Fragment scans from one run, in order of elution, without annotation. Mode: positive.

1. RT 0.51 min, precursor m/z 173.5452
S [>20%] at m/z 162.0373; 171.0438.
M [5-20%] at m/z 128.0277; 131.9991; 134.0724; 138.9552; 150.0145; 157.0317; 158.9997; 171.0103.

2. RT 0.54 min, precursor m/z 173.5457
S [>20%] at m/z 162.0389; 171.0434.
M [5-20%] at m/z 148.0396; 148.0944; 150.0143; 156.9627; 161.0140.
W [<5%] at m/z 98.9762; 153.0338; 158.9935.

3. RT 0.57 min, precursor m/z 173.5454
S [>20%] at m/z 171.0439.
M [5-20%] at m/z 115.0067; 119.0227; 128.0240; 132.0169; 148.0446; 162.0341; 164.9045; 166.0260; 170.0553.

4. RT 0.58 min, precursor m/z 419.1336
S [>20%] at m/z 85.0281; 124.9958; 145.0491; 185.0136; 203.0247; 263.0468; 286.0832; 409.1021; 410.1008.
M [5-20%] at m/z 245.0313.

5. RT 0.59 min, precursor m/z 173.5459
S [>20%] at m/z 171.0415.
M [5-20%] at m/z 84.9596; 119.0151; 145.0482; 148.0397; 157.0487; 162.0364; 172.0423.
W [<5%] at m/z 137.0314; 149.9897.

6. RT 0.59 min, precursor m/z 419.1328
S [>20%] at m/z 85.0290; 127.0368; 145.0474; 158.9951; 185.0137; 203.0238; 286.0846; 323.0683; 341.0717; 409.0976.

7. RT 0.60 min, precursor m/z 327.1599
S [>20%] at m/z 271.0955; 327.1598.
M [5-20%] at m/z 85.0300; 145.0500; 163.0627; 187.0719; 239.0760; 241.0519; 285.1185; 297.1149.

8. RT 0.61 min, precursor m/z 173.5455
S [>20%] at m/z 162.0367; 171.0415.
M [5-20%] at m/z 98.9764; 142.9983; 150.0109; 153.0301; 161.0375.
W [<5%] at m/z 119.0170; 137.0263; 163.0420.

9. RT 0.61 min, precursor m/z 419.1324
S [>20%] at m/z 85.0280; 145.0492; 171.0076; 185.0143; 203.0252; 234.9910; 263.0454; 286.0835; 409.1023; 410.0949.

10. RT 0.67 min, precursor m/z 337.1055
S [>20%] at m/z 337.1024.
M [5-20%] at m/z 116.0696; 160.0614; 193.0576; 271.0522; 275.0482; 318.9621; 322.9049; 323.2904; 335.0742.

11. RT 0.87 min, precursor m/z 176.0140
S [>20%] at m/z 83.1022; 84.9585; 131.0187; 150.0208; 150.0517; 156.9550; 158.0059; 172.9687; 174.0657; 176.0142.

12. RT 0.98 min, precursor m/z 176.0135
S [>20%] at m/z 81.0698; 125.0011; 135.9721; 140.9856; 149.0639; 149.9406; 168.9684; 171.9549; 172.9629; 176.0129.

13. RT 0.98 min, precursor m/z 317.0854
S [>20%] at m/z 149.0596; 317.0846.
M [5-20%] at m/z 97.9958; 106.0377; 121.9770; 232.0654; 240.9658; 246.9852; 249.9397; 300.1468.

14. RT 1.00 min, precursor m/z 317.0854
S [>20%] at m/z 149.0577; 317.0842.
M [5-20%] at m/z 137.0238; 150.0609; 155.0368; 213.0820; 237.0261; 248.8066; 273.0802; 314.9239.

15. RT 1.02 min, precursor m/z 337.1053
S [>20%] at m/z 337.1020.
M [5-20%] at m/z 155.0358; 156.0370; 206.1017; 245.0382; 260.0239; 308.9202; 312.9225; 325.9375; 328.9739.

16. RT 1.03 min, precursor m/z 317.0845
S [>20%] at m/z 149.0612; 155.0333; 317.0822.
M [5-20%] at m/z 105.0305; 137.0186; 169.0093; 173.0449; 239.9464; 314.8789; 315.1068.

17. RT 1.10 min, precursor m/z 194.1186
S [>20%] at m/z 194.1207.
M [5-20%] at m/z 110.9790; 139.0571; 148.0247; 152.1061; 161.0424; 167.0094; 170.0400; 177.0099; 185.0551.

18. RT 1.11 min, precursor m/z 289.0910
S [>20%] at m/z 229.0885; 289.0930.
M [5-20%] at m/z 110.9728; 173.1287; 201.1276; 251.0479; 253.0666; 262.9503; 266.0565; 269.0811.

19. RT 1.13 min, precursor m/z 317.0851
S [>20%] at m/z 105.0331; 317.0867.
M [5-20%] at m/z 90.9762; 123.0432; 148.0298; 149.0590; 155.0384; 195.0670; 273.0964; 297.0522.

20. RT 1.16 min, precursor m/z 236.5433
S [>20%] at m/z 105.0325; 216.9814.
M [5-20%] at m/z 150.9120; 177.0056; 178.0090; 185.0391; 192.1021; 211.0175; 215.0669; 221.0107.

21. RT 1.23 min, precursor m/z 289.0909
S [>20%] at m/z 251.0648; 289.0921.
M [5-20%] at m/z 216.0103; 217.0593; 229.0894; 238.9131; 243.0516; 243.1008; 257.0714; 275.0758.

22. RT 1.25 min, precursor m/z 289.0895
S [>20%] at m/z 289.0919.
M [5-20%] at m/z 91.0385; 125.0265; 187.0415; 215.0675; 224.0719; 237.0244; 264.9160; 284.0869; 285.0882.

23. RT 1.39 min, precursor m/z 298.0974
S [>20%] at m/z 105.0325; 136.0629; 298.0946.
M [5-20%] at m/z 120.0448; 137.0614; 154.8761; 205.0936; 219.0180; 278.1258; 285.0802.

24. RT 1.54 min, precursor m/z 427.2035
S [>20%] at m/z 177.0557; 265.1475; 425.1097; 427.2089.
M [5-20%] at m/z 117.0352; 145.0269; 145.0514; 305.1453; 343.1613; 409.2025.

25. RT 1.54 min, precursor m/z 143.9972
S [>20%] at m/z 117.0313; 122.0193.
M [5-20%] at m/z 76.0260; 89.0383; 91.9811; 99.0858; 113.9643; 120.9822; 131.0285; 140.0303.

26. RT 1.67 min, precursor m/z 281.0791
S [>20%] at m/z 281.0783.
M [5-20%] at m/z 105.0344; 143.0913; 145.1026; 177.0559; 221.0268; 236.8983; 260.0706; 260.7331; 264.2467.

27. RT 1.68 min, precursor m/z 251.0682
S [>20%] at m/z 84.9648; 87.0848; 95.0479; 105.0392; 191.0674; 212.9575; 229.0528; 234.9584; 237.8468; 238.0446.

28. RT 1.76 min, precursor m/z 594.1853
S [>20%] at m/z 207.0657; 369.1223.
M [5-20%] at m/z 175.0387; 177.0553; 208.0705; 337.1068; 338.1118; 351.1066; 370.1189; 594.1856.

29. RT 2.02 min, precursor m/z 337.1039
S [>20%] at m/z 337.1071.
M [5-20%] at m/z 81.0349; 150.0231; 158.9942; 181.0513; 207.0602; 229.0880; 237.0222; 307.0759; 313.0999.

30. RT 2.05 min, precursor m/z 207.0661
S [>20%] at m/z 120.0807; 175.0387; 184.0445; 207.0675.
M [5-20%] at m/z 87.0060; 119.0485; 146.0600; 149.0609; 178.1128; 188.0721.

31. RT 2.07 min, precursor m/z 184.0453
S [>20%] at m/z 97.9669; 120.0846; 141.9589; 159.9718; 172.9713; 184.0425.
M [5-20%] at m/z 118.0292; 138.0623; 161.0397; 178.9805.

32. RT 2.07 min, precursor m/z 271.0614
S [>20%] at m/z 120.0798; 166.0867; 202.0875; 206.0807; 249.0658; 252.0873; 271.0623.
M [5-20%] at m/z 230.0796; 238.0738; 256.1358.

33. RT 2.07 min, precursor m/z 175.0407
S [>20%] at m/z 108.0367; 145.0295; 148.0320; 149.0573; 150.0461; 153.9589; 155.0252; 157.9349; 158.0053; 166.0383.

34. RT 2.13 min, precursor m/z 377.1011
S [>20%] at m/z 127.0397; 133.0279; 145.0296; 177.0560; 261.0238; 272.0628; 279.0455; 290.0737; 353.0892; 377.1003.

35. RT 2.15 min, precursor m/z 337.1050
S [>20%] at m/z 337.1083.
M [5-20%] at m/z 103.0412; 158.9943; 177.0534; 192.0529; 201.0127; 278.9045; 281.0659; 304.0121; 308.9283.

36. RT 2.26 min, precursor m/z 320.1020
S [>20%] at m/z 249.1165; 281.0806; 320.1035.
M [5-20%] at m/z 91.0522; 167.0719; 177.0047; 177.0509; 187.0756; 219.0971; 311.0890.

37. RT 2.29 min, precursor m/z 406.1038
S [>20%] at m/z 406.1047.
M [5-20%] at m/z 85.0275; 129.0552; 210.0200; 292.0178; 303.0877; 325.0847; 377.0474; 387.0446; 395.0703.

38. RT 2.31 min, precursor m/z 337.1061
S [>20%] at m/z 337.1071.
M [5-20%] at m/z 103.0325; 127.0422; 177.0559; 277.0454; 305.1115; 314.0737; 322.0863; 326.0671; 335.0800.

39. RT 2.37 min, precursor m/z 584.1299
S [>20%] at m/z 207.0650; 284.0733; 313.0717; 337.1055; 369.1165; 387.0412; 415.0955; 433.1142; 455.0986; 584.1299.

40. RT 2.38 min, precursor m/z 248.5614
S [>20%] at m/z 151.0399; 161.0113; 203.0242; 237.0510; 246.0600.
M [5-20%] at m/z 124.9941; 158.9954; 179.0190; 221.0353; 245.0332.

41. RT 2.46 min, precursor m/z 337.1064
S [>20%] at m/z 205.0986; 287.0587; 337.1062.
M [5-20%] at m/z 120.0803; 177.0545; 177.1090; 237.0397; 251.0812; 312.9305; 335.0760.

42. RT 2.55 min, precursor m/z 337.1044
S [>20%] at m/z 337.1064.
M [5-20%] at m/z 177.0107; 177.0550; 202.1636; 207.0614; 237.0205; 276.9133; 312.9330; 326.0708; 335.0688.

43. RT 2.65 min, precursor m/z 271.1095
S [>20%] at m/z 107.0480; 246.0967; 260.1026; 269.1107; 271.1089.
M [5-20%] at m/z 81.0685; 224.0824; 237.0333; 237.0906; 259.8378.

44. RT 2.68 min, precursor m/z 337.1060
S [>20%] at m/z 337.1086.
M [5-20%] at m/z 133.0278; 207.0684; 220.9868; 239.0070; 335.1132.
W [<5%] at m/z 145.0273; 203.0109; 300.0768; 316.0990.

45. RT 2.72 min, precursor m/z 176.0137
S [>20%] at m/z 84.9592; 91.0549; 106.9933; 117.0269; 134.0592; 145.0344; 173.0483; 176.0172.

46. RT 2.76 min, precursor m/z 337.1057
S [>20%] at m/z 337.1060.
M [5-20%] at m/z 147.0453; 181.0508; 193.1568; 224.0562; 261.1457; 290.0712; 298.0911; 315.1101; 318.0556.

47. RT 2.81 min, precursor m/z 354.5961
S [>20%] at m/z 153.0198; 177.0557; 303.0843; 325.0802; 334.0761; 343.0906.
M [5-20%] at m/z 161.0116; 179.0365; 203.0240; 305.0936.

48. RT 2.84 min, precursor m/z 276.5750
S [>20%] at m/z 175.0401; 203.0232; 207.0657; 222.0493; 256.0610; 265.0662.
M [5-20%] at m/z 147.0446; 213.0435; 221.0351; 263.0463.

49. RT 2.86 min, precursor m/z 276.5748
S [>20%] at m/z 119.0499; 143.0023; 161.0116; 175.0402; 203.0210; 207.0676; 222.0476; 256.0617; 265.0665.
M [5-20%] at m/z 147.0459.

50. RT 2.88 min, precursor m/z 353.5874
S [>20%] at m/z 137.0600; 175.0240; 224.0202; 231.0190; 301.0685; 316.0966; 325.0682; 331.8562; 333.0763; 349.0594.

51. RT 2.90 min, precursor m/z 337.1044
S [>20%] at m/z 137.0609; 175.0392; 337.1033.
M [5-20%] at m/z 167.0538; 167.0690; 177.0520; 191.0243; 274.0618; 276.9076; 335.0950.

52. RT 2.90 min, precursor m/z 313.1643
S [>20%] at m/z 158.0137; 204.0175; 222.0302; 293.0824.
M [5-20%] at m/z 140.0030; 143.1239; 149.0610; 176.0239; 201.0579; 307.1002.

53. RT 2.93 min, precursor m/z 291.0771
S [>20%] at m/z 186.0133; 186.0347; 204.0161; 222.0294; 229.0890; 263.0631.
M [5-20%] at m/z 140.0063; 178.0778; 196.0611; 223.0317.

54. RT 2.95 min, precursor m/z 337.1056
S [>20%] at m/z 337.1035.
M [5-20%] at m/z 137.0584; 143.0026; 145.0233; 147.9924; 180.0740; 189.0024; 207.0636; 211.0668; 222.0481.

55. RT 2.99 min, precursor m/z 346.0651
S [>20%] at m/z 177.0531; 212.0158; 216.0386; 261.0253; 267.0286; 269.0547; 289.9860; 324.0659; 332.0616; 333.0573.

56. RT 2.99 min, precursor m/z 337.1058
S [>20%] at m/z 337.1053.
M [5-20%] at m/z 122.0415; 132.9725; 143.0248; 207.0658; 247.1375; 261.1006; 272.8015; 279.0374; 280.0644.

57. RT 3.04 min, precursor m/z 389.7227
S [>20%] at m/z 340.2064; 389.7227.
M [5-20%] at m/z 86.0958; 177.0497; 219.0151; 226.1071; 261.9147; 340.1257; 342.0723; 350.1473.

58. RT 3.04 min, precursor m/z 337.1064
S [>20%] at m/z 337.1036.
M [5-20%] at m/z 207.0724; 215.1147; 248.1398; 256.1060; 288.8897; 294.9234; 297.0804; 302.9991; 315.1186.

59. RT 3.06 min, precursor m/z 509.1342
S [>20%] at m/z 165.0917; 177.0546; 207.0646; 281.0787; 395.0687; 473.2091; 494.1757; 509.1334.
M [5-20%] at m/z 281.0443; 433.1637.

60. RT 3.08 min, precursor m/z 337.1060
S [>20%] at m/z 337.1049.
M [5-20%] at m/z 119.0889; 123.0679; 177.0465; 206.9878; 207.0674; 208.1096; 240.0639; 271.1073; 285.0931.

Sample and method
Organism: Citrus sinensis
Instrument: maXis 4G
Study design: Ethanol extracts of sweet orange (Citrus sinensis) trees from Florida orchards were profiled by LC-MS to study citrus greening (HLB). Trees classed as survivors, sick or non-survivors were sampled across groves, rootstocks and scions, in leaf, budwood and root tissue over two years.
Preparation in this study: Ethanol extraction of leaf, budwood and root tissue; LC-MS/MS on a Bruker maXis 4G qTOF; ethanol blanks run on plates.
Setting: orchard grove
Disease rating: 5
Genotype: rootstock Swingle
Strain: Hamlin scion
Extract: ethanol
Health: Sick
Material: Budwood
Title: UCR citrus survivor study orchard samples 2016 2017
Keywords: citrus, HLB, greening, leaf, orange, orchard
